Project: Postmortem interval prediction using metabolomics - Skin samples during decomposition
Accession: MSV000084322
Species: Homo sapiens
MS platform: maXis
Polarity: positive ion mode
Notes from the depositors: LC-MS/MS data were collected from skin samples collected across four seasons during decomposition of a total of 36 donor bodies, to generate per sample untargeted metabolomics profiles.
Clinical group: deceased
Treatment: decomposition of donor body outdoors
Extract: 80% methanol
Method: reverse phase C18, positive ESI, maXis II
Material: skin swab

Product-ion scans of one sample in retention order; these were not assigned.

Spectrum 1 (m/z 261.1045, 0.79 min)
131.068 (8)
149.061 (9)
161.099 (8)
168.985 (7)
225.125 (9)
243.132 (11)
244.091 (6)
261.107 (100)

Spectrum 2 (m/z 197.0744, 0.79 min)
138.068 (95)
151.034 (100)
179.072 (34)
181.080 (88)

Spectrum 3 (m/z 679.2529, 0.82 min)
243.091 (4)
290.031 (4)
303.303 (5)
337.052 (9)
337.107 (61)
338.105 (13)
361.125 (3)
364.968 (4)
365.012 (5)
365.134 (100)
366.080 (4)
366.137 (30)
367.147 (6)

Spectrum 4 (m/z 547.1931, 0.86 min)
233.079 (14)
234.050 (3)
283.030 (3)
337.011 (4)
337.103 (100)
338.056 (4)
338.108 (18)
339.099 (6)

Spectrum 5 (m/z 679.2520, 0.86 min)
267.160 (3)
337.057 (7)
337.101 (68)
338.060 (4)
338.108 (15)
343.935 (3)
365.135 (100)
366.140 (24)
367.125 (4)

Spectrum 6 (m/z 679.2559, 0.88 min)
320.946 (3)
337.105 (61)
338.102 (13)
365.135 (100)
366.136 (23)
367.134 (6)
401.207 (4)

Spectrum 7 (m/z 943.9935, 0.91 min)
181.081 (15)
223.096 (11)
233.091 (11)
234.085 (9)
365.106 (5)
424.942 (6)
426.966 (6)
474.091 (10)
479.052 (8)
487.172 (7)
518.943 (8)
519.757 (8)
581.144 (6)
627.732 (4)
639.929 (6)
790.006 (5)
809.947 (7)
943.992 (100)

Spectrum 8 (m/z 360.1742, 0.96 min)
105.035 (19)
142.095 (9)
163.009 (8)
163.075 (100)
164.017 (4)
164.078 (7)
166.115 (4)
229.076 (10)
234.067 (7)
242.095 (9)
271.101 (4)
301.219 (9)
338.219 (13)
339.213 (4)
347.040 (7)

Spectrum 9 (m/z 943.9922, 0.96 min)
228.996 (14)
234.081 (6)
261.106 (8)
337.097 (5)
379.128 (9)
429.357 (7)
447.941 (2)
469.076 (5)
529.129 (5)
589.055 (8)
648.748 (5)
650.131 (5)
657.943 (9)
683.131 (8)
894.013 (7)
944.004 (100)

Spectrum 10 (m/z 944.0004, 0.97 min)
181.092 (11)
228.877 (5)
420.801 (9)
442.766 (8)
457.004 (7)
526.638 (4)
537.981 (8)
584.429 (14)
602.797 (7)
821.748 (7)
901.961 (4)
910.738 (6)
943.995 (100)

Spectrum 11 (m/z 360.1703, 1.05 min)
93.058 (18)
105.029 (14)
123.079 (13)
129.057 (15)
163.015 (16)
163.076 (100)
164.071 (12)
205.023 (17)
215.020 (13)
225.072 (12)
234.147 (15)
247.047 (8)
267.026 (9)
311.137 (11)
341.119 (9)
341.202 (9)
343.150 (18)
343.178 (14)
344.136 (22)
355.050 (14)

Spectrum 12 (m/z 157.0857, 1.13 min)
97.100 (20)
139.072 (21)
139.940 (16)
151.042 (20)
157.083 (100)
